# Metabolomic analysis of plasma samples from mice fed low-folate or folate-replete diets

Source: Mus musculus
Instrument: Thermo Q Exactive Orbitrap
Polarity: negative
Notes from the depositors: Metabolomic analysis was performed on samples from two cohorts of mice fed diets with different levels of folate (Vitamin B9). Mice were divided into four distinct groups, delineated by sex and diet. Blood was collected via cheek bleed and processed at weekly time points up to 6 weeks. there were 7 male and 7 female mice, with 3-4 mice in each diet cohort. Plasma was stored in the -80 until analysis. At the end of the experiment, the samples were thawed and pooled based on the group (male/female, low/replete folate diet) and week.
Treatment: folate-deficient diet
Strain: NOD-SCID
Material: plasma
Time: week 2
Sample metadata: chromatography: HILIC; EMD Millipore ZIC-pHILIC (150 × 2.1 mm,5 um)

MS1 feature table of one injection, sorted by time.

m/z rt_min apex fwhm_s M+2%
365.060 7.77 7.0e4 14 -
413.137 7.77 5.4e4 22 -
427.087 7.77 5.2e4 18 -
966.132 7.77 5.2e4 21 -
302.056 7.77 4.8e4 12 -
238.987 7.77 4.7e4 14 -
431.107 7.77 4.2e4 12 -
306.077 7.77 3.9e4 38 -
371.135 7.77 3.8e4 15 -
360.124 7.79 2.4e5 33 -
242.042 7.79 2.2e5 22 -
155.002 7.79 6.4e4 13 -
285.975 7.79 5.5e4 11 -
966.244 7.81 1.4e5 21 -
869.719 7.81 1.1e5 11 -
498.039 7.81 3.7e4 20 -
324.073 7.83 3.2e5 19 -
870.019 7.83 1.2e5 21 -
217.109 7.83 5.5e4 15 -
223.135 7.87 3.7e4 83 -
289.105 7.89 1.6e5 24 -
341.173 7.89 1.5e5 13 -
304.081 7.89 4.9e4 11 -
351.200 7.89 3.9e4 10 -
187.867 7.89 3.7e4 31 -
363.155 7.91 5.2e4 11 -
246.099 7.91 4.7e4 14 -
968.245 7.91 4.4e4 8 -
216.088 7.93 1.1e5 12 -
290.069 7.93 5.2e4 11 -
159.078 7.93 4.5e4 14 -
222.099 7.95 2.2e5 12 -
141.017 7.95 6.3e4 10 -
236.060 7.95 4.7e4 17 -
189.041 7.95 4.5e4 21 -
101.025 7.97 4.0e5 13 -
158.119 7.97 7.3e4 13 -
216.100 7.97 6.7e4 18 -
327.160 7.97 4.8e4 11 -
282.066 7.97 4.6e4 11 -
206.031 7.97 3.9e4 34 -
132.067 7.99 4.6e4 23 -
160.098 7.99 4.4e4 11 -
83.014 7.99 4.1e4 17 -
259.076 8.01 5.9e4 11 -
242.115 8.03 2.9e5 18 12
343.115 8.03 5.3e4 11 -
416.081 8.03 5.2e4 17 -
361.128 8.03 4.2e4 31 -
187.062 8.05 7.0e4 83 -
313.068 8.07 3.4e5 13 -
361.008 8.07 2.7e5 16 -
283.030 8.07 1.9e5 14 -
299.069 8.07 8.9e4 12 -
367.106 8.07 8.8e4 11 -
225.089 8.07 6.3e4 17 -
306.102 8.07 4.0e4 12 -
132.868 8.09 3.3e5 19 -
360.012 8.09 7.6e4 16 -
215.033 8.09 7.0e4 12 -
438.985 8.11 5.2e4 16 -
251.078 8.13 1.0e5 10 -
194.940 8.13 8.5e4 25 -
177.077 8.13 6.9e4 13 -
137.987 8.13 5.4e4 15 -
312.012 8.13 4.3e4 15 -
239.104 8.13 4.0e4 11 -
292.892 8.15 1.4e5 21 -
342.121 8.15 1.1e5 11 -
301.105 8.15 1.0e5 12 -
276.055 8.15 6.1e4 11 -
201.125 8.15 6.1e4 13 -
347.059 8.15 4.6e4 12 -
94.984 8.15 3.9e4 16 -
203.093 8.15 3.8e4 24 -
132.031 8.17 2.6e5 17 -
220.083 8.17 1.4e5 11 -
90.971 8.17 7.3e4 82 -
358.881 8.17 6.9e4 27 -
195.075 8.17 6.4e4 12 -
134.973 8.17 6.0e4 30 -
228.932 8.17 5.9e4 23 -
114.020 8.17 5.5e4 24 -
320.896 8.17 4.9e4 24 -
140.978 8.17 4.7e4 36 -
146.083 8.19 8.8e4 25 -
298.914 8.19 7.8e4 36 -
171.078 8.19 5.9e4 15 -
204.914 8.19 5.5e4 23 -
181.028 8.19 4.9e4 8 -
102.056 8.21 1.6e5 15 -
162.961 8.21 8.9e4 24 -
188.940 8.21 6.4e4 21 -
254.016 8.21 6.3e4 33 -
94.982 8.21 6.0e4 25 -
338.005 8.23 2.9e5 9 10
175.062 8.23 1.7e5 12 -
186.021 8.23 9.0e4 9 -
375.128 8.23 4.3e4 9 -
206.047 8.25 1.2e5 34 -
204.031 8.25 7.5e4 15 -
351.067 8.25 6.6e4 6 -
344.103 8.25 5.4e4 9 -
415.982 8.25 5.4e4 7 -
166.035 8.25 5.2e4 9 -
287.053 8.27 3.1e5 12 -
111.020 8.27 1.4e5 15 -
264.920 8.27 5.0e4 9 -
266.918 8.27 4.4e4 6 -
341.148 8.27 3.7e4 14 -
807.019 8.29 6.7e4 21 -
167.013 8.31 1.7e5 11 -
267.097 8.31 5.8e4 11 -
359.099 8.31 5.5e4 11 -
255.954 8.31 5.3e4 7 -
396.972 8.31 5.2e4 7 -
214.073 8.31 4.4e4 14 -
967.022 8.31 4.2e4 12 -
167.009 8.31 4.0e4 9 -
228.088 8.31 3.8e4 30 -
287.125 8.31 3.7e4 12 -
167.011 8.33 9.3e4 7 -
359.049 8.33 8.9e4 11 -
167.027 8.33 8.5e4 15 -
807.566 8.33 7.8e4 15 -
166.963 8.33 7.6e4 11 -
354.050 8.33 4.5e4 6 -
307.036 8.33 3.8e4 6 -
124.015 8.35 1.2e5 12 -
152.996 8.35 1.0e5 8 -
378.110 8.35 9.3e4 8 -
133.015 8.35 8.1e4 12 -
887.722 8.35 7.3e4 7 -
251.780 8.35 5.7e4 5 -
869.617 8.35 5.1e4 9 -
413.143 8.35 5.1e4 7 -
243.018 8.35 4.9e4 18 -
183.016 8.35 4.3e4 5 -
204.977 8.35 4.0e4 8 -
888.422 8.35 3.8e4 11 -
396.167 8.35 3.6e4 82 -
160.062 8.35 3.6e4 20 -
168.019 8.37 4.4e5 11 -
357.032 8.37 4.0e5 7 -
166.014 8.37 3.2e5 11 -
195.051 8.37 3.1e5 11 -
182.032 8.37 1.5e5 9 -
173.082 8.37 9.8e4 12 -
249.782 8.37 7.8e4 6 -
338.052 8.37 7.1e4 14 -
379.031 8.37 5.0e4 7 -
379.014 8.37 4.8e4 5 -
444.961 8.37 4.7e4 7 -
400.092 8.37 4.1e4 6 -
347.085 8.37 4.1e4 5 -
169.850 8.39 4.3e5 8 -
167.852 8.39 3.1e5 9 -
211.002 8.39 1.8e5 9 -
413.073 8.39 1.4e5 8 -
171.848 8.39 1.3e5 9 -
807.292 8.39 1.3e5 19 -
103.004 8.39 9.8e4 12 -
165.006 8.39 5.9e4 8 -
258.783 8.39 5.4e4 6 -
369.029 8.39 4.7e4 8 -
201.052 8.39 4.2e4 7 -
207.051 8.39 3.6e4 5 -
222.765 8.41 3.9e5 9 -
303.059 8.41 3.9e5 8 -
220.767 8.41 2.1e5 7 -
332.126 8.41 1.7e5 13 -
347.048 8.41 1.6e5 8 -
267.748 8.41 1.1e5 8 -
887.822 8.41 1.0e5 15 -
269.746 8.41 9.0e4 9 -
167.078 8.41 8.5e4 9 -
226.761 8.41 8.5e4 6 -
265.750 8.41 6.9e4 6 -
327.058 8.41 6.6e4 20 -
331.054 8.41 6.4e4 8 -
329.125 8.41 5.7e4 85 -
986.466 8.41 5.4e4 21 -
185.155 8.41 5.4e4 167 -
740.183 8.41 4.4e4 11 -
345.070 8.41 3.8e4 5 -
224.763 8.43 3.5e5 8 -
163.025 8.43 2.0e5 14 -
127.898 8.43 1.7e5 11 -
238.008 8.43 1.6e5 16 -
888.023 8.43 1.4e5 8 -
325.041 8.43 1.3e5 7 -
807.475 8.43 8.0e4 18 -
306.707 8.43 7.4e4 12 -
346.081 8.43 7.1e4 9 -
333.070 8.43 6.5e4 7 -
157.012 8.43 6.0e4 7 -
308.996 8.43 6.0e4 24 -
304.708 8.43 5.6e4 8 -
350.657 8.43 5.2e4 9 -
386.973 8.43 5.1e4 6 -
